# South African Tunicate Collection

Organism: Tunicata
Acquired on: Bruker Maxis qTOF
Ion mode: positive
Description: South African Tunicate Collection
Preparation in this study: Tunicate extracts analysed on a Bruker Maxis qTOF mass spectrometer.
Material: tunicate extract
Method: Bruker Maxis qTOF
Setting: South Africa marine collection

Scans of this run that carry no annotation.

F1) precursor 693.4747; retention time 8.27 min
strong (>30%): 693.4709
medium (5-30%): 184.0717 185.0809 253.1527 285.1488 375.2532 377.2156 377.3083 425.2220 483.3244 499.3143 511.3806 530.2929 536.2955 548.8028 675.4666 690.4360
weak (<5%): 339.2308 359.2108 441.3036 644.4337

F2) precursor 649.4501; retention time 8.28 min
strong (>30%): 649.4459
medium (5-30%): 184.0726 297.2367 337.1107 341.2668 427.3229
weak (<5%): 166.1366 277.1426 299.0842 301.1624 308.1316 323.2511 333.1682 336.1240 345.2402 346.6514 349.1552 360.2168 363.2134 365.2546 375.2445 376.2496 378.2826 381.6941 382.3083 395.7783 487.3175 499.7590 590.3907 628.3340 646.3065 646.4800 647.4363

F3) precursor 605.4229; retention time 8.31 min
strong (>30%): 605.4234
medium (5-30%): 171.0665 184.0733 297.2402 333.1629 602.4633
weak (<5%): 284.2715 298.2537 303.1841 309.2660 311.2661 312.2541 317.2402 319.2217 321.2439 323.2611 329.2049 337.1068 341.2647 352.1650 355.2235 386.1331 394.1308 405.1714 531.3524 565.2533 587.4188

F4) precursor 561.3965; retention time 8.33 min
strong (>30%): 561.3973
medium (5-30%): 184.0723 297.2401
weak (<5%): 102.0705 223.1454 223.2078 252.1598 275.2624 277.1984 290.2123 298.2528 301.1483 309.2775 315.1472 321.2397 323.1906 333.1685 337.1014 343.2277 381.1991 396.7962 397.1449 400.3310 423.3469 504.8228 525.7328 543.3790 558.3286 558.4507

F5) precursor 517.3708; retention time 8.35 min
strong (>30%): 297.2398 517.3710
medium (5-30%): 171.0627 223.2041 292.2632 293.2447 293.2514 293.2664 298.2397
weak (<5%): 98.9877 104.1038 132.0663 184.0710 199.0561 224.2096 231.0826 257.0115 269.1688 273.7233 292.1805 292.2109 294.2501 294.2805 298.1957 301.2240 379.3472 408.2873 427.3006 428.3062 429.3165 470.3589 496.3272 497.2073 499.3663 514.3317 515.3427

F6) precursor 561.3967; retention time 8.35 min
strong (>30%): 561.3961
medium (5-30%): 132.1021 181.1979 187.0919 223.2062 260.1231 275.2617 291.2346 297.2355 298.2451 311.2574 321.2296 323.2552 337.1030 339.1697 357.1867 430.9485 454.7432 543.3849 559.2812
weak (<5%): 184.0707 245.1822 277.0949 319.2078 337.2302 338.1187 338.2585 519.3240 544.3980 558.3116

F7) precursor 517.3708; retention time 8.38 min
strong (>30%): 297.2397 517.3716
medium (5-30%): 95.0834 171.0603 177.1198 223.0940 223.2044 245.1825 261.1523 285.2027 292.2610 293.2449 294.2758 295.2254 298.2439 388.7554 409.2961 429.3100
weak (<5%): 133.0845 171.1183 182.1656 216.1891 240.2031 290.2324 293.1701 293.2172 295.2977 299.1981 351.1496 367.7927 403.7909 405.8244 408.7978 421.2180 427.2816 440.2169

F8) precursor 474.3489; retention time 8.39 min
strong (>30%): 223.2052 253.2145 474.3478
medium (5-30%): 147.0837 150.9800 152.0547 155.0852 160.0539 183.1364 210.1179 221.1422 224.2033 225.0760 226.2277 235.0832 237.1920 239.2002 241.1362 245.1895 249.1842 250.2070 251.1620 251.2025 253.1620 255.1706 263.2023 281.1914 295.1646 370.7708 371.8046 376.2855 380.2968 409.2470 459.2986 471.3452 472.3833

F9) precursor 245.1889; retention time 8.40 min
strong (>30%): 245.1879
medium (5-30%): 107.0863 115.0562 117.0680 121.0635 121.1036 135.0791 137.1018 141.0683 147.0855 157.0940 159.0829 159.1166 160.0931 161.1337 162.1057 169.0999 172.0919 175.1057 176.1184 196.1329 201.1319 206.2008 212.1458 243.1745 243.2495

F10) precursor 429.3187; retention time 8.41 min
strong (>30%): 429.3172
medium (5-30%): 209.1890 223.2034 292.1596 427.2543 427.3257
weak (<5%): 153.0640 181.0491 187.1240 207.1329 210.2045 217.2016 224.2101 243.1383 289.2028 312.2386 347.1249 409.3269 410.3062 413.3008 418.2482 426.3011 427.2903

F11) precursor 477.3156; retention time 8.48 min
strong (>30%): 239.2008
medium (5-30%): 137.1299 183.1386 223.2039 237.2284 240.2014 245.1873 253.2149 459.3437 475.3042 475.8002 477.3183
weak (<5%): 102.0685 138.1659 147.1172 165.1232 177.1134 184.0726 184.1455 185.0735 187.1137 194.9945 209.0153 221.1416 221.1983 232.1741 256.1805 257.1855 297.1870 370.2709 378.2442 416.1328 474.2940

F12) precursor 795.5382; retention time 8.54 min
strong (>30%): 184.0741 795.5364
medium (5-30%): 70.9675 146.0818 289.2982 337.1139 423.2056 439.3079 459.2585 473.2980 475.3155 532.3759 551.3760 589.8293 793.3864
weak (<5%): 510.3871

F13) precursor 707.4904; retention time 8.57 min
strong (>30%): 184.0744 707.4919
medium (5-30%): 165.1640 311.2551 344.3513 378.3429 441.3499 552.2517 705.4185 705.5696
weak (<5%): 355.2874 366.1277 419.3148 425.2769

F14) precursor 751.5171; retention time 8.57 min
strong (>30%): 184.0740 751.5156
medium (5-30%): 125.0065 241.0793 333.1686 337.1071 345.3494 385.2890 387.2473 421.2446 469.3280 530.6140 575.3088 602.8691 609.5181 685.3877 711.9708 747.5762 749.5819
weak (<5%): 311.2419 441.3200 474.2837 510.3904 570.4357

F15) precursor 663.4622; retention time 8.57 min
strong (>30%): 184.0737 663.4618
medium (5-30%): 130.1209 185.0785 299.2220 311.2552 336.6859 337.1183 347.2072 355.2871 366.1463 375.2521 375.2859 383.2805 388.2464 435.7925 439.2552 440.3186 510.4041 523.4700 532.2828 568.3464 660.3993 661.3254 661.4238
weak (<5%): 276.1171

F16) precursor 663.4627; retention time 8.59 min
strong (>30%): 663.4644
medium (5-30%): 184.0716 311.2550 355.2806
weak (<5%): 297.2514 347.2630 350.7182 353.2514 355.2186 361.9239 366.1386 366.1951 373.2298 375.2877 376.2320 378.6943 388.2505 400.2693 407.7212 443.2297 479.3797 496.7319 523.4745 538.3985 551.3270 607.3850 660.4289 660.5121 661.4335

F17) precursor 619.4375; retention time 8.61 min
strong (>30%): 311.2583 619.4357
medium (5-30%): 184.0748 312.2580 333.1700 334.1706 338.1123 530.1789
weak (<5%): 209.2195 239.2055 244.1896 257.1678 278.1025 298.2565 301.1609 331.1883 331.2214 335.1834 337.1042 617.3397

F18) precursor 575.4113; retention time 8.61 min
strong (>30%): 575.4128
medium (5-30%): 95.0505 107.0650 132.0015 143.0782 184.0759 223.2159 254.1628 293.2473 297.2418 302.2121 311.2567 340.1580 436.7688 517.3366 532.8199
weak (<5%): 245.1917 287.1976 302.1316 312.2677 344.3506 439.3764 504.3431

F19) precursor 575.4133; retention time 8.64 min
strong (>30%): 575.4130
medium (5-30%): 129.0549 145.0978 162.9478 184.1056 294.6913 297.2363 299.1325 311.2565 312.2592 325.2137 329.1684 337.1117 568.9250 572.0173 573.3419
weak (<5%): 295.2191 301.1442 307.2681 331.2234 537.3641

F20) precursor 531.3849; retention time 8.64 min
strong (>30%): 311.2569 531.3859
medium (5-30%): 104.1112 137.1066 166.1290 175.1324 184.0729 199.1488 223.2036 233.1740 237.1477 283.1108 283.1856 290.1207 297.2346 303.2120 307.2666 308.2308 312.2534 328.1901 383.3085 394.7846 404.7827 428.8826 441.3213 442.3252 448.3197 473.2981 515.3154 528.3127 529.3179 529.3618

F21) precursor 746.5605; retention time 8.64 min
strong (>30%): 184.0757
medium (5-30%): 121.1050 131.0720 133.0865 177.1145 185.0731 254.2420 311.2532 333.1649 363.1981 366.1560 379.1729 388.2511 391.2770 397.2482 449.2087 456.2883 461.3192 464.8157 465.9183 603.5306 609.5168 727.3198 744.4269 744.6428 746.5619

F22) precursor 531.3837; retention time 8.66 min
strong (>30%): 311.2556 531.3877
medium (5-30%): 104.1058 184.0699 237.2225 244.1103 287.6868 292.7315 297.2384 301.2206 307.2560 311.3550 312.2681 313.2606 413.2613 416.2990 432.2458 462.3321 473.2892 512.3901 516.3898
weak (<5%): 106.0712 125.0055 140.0658 152.0599 209.1900 223.2146 266.2586 267.1940 269.2003 307.0852 309.2765 386.2405 393.2425 516.2949 529.3293

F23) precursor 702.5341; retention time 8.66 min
strong (>30%): 184.0747 311.2573 388.2488 702.5356
medium (5-30%): 176.1076 221.0912 281.2046 312.2595 337.1049 341.2625 344.3500 353.2053 356.7175 367.2933 387.2453 389.2556 389.3086 395.2024 411.2856 414.1391 417.2719 417.3076 419.2126 421.2198 537.6600 563.5008 600.4105 681.4236 685.5128 699.0920 700.4155

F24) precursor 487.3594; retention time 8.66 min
strong (>30%): 487.3593
medium (5-30%): 142.0595 192.1362 221.1474 253.2156 265.2126 266.1916 267.1884 267.2337 277.2155 278.2231 279.1422 283.2179 295.2139 326.1827 357.2135 485.3616
weak (<5%): 245.1929 279.2289 407.3006 446.2848 469.2916 470.2659 471.3080

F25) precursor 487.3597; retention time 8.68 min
strong (>30%): 487.3615
medium (5-30%): 139.1165 175.1166 184.0715 253.2259 263.2000 267.2261 268.2655 272.2116 287.1404 452.7348
weak (<5%): 279.2360 355.2288 377.2552 467.3152 469.3487 485.2867

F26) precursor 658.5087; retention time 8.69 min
strong (>30%): 184.0735 265.1670 311.2601 333.1697 337.1007 344.3526 388.2444 641.4707 658.5108
medium (5-30%): 104.1058 111.1132 259.1647 301.2058 306.1138 315.2932 331.2883 345.2408 351.1462 353.2074 373.2231 389.2415 421.1605 459.2807 475.3343 640.4285 655.4993

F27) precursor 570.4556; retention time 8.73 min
strong (>30%): 311.2540 312.2579 553.4340 554.4293 570.4578
medium (5-30%): 121.1019 133.0859 184.0738 219.1265 225.1272 271.2560 291.1960 323.2435 327.2129 331.2338 333.1658 335.2502 337.0976 338.3127 340.2079 353.2192 429.4931 446.7554 461.1836 567.3620

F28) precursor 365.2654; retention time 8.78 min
strong (>30%): 363.2495 365.2666
medium (5-30%): 159.0802 161.0941 176.0283 184.0758 205.0163 232.1346 233.1272 251.0458 252.0560 256.1512 256.2022 256.2959 267.2322 275.2816 297.1645 331.2993 342.1664 345.3163 349.3076 359.3040 363.1948 363.3023

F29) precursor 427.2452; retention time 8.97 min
strong (>30%): 427.2465
medium (5-30%): 184.0777 193.1220 259.1938 296.6920 393.3141
weak (<5%): 145.1040 167.1233 189.0146 197.2231 209.1968 225.1697 225.2223 237.2194 269.1539 301.1432 303.2367 307.2292 369.2346 389.2901 409.2580 411.2896 425.3172

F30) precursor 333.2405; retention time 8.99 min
strong (>30%): 224.1283 333.2409
medium (5-30%): 98.1078 109.1028 123.1185 136.1086 137.1336 149.0610 149.0897 150.0893 151.1008 152.1133 161.0948 179.1462 194.0943 195.0878 217.1142 229.1054 233.1084 239.2346 258.2574 263.1430 273.2168 279.2557 291.2271 293.2527 313.2137 313.2693 314.2688 316.8658 317.2837 318.2646 319.2993 331.2248 331.2573
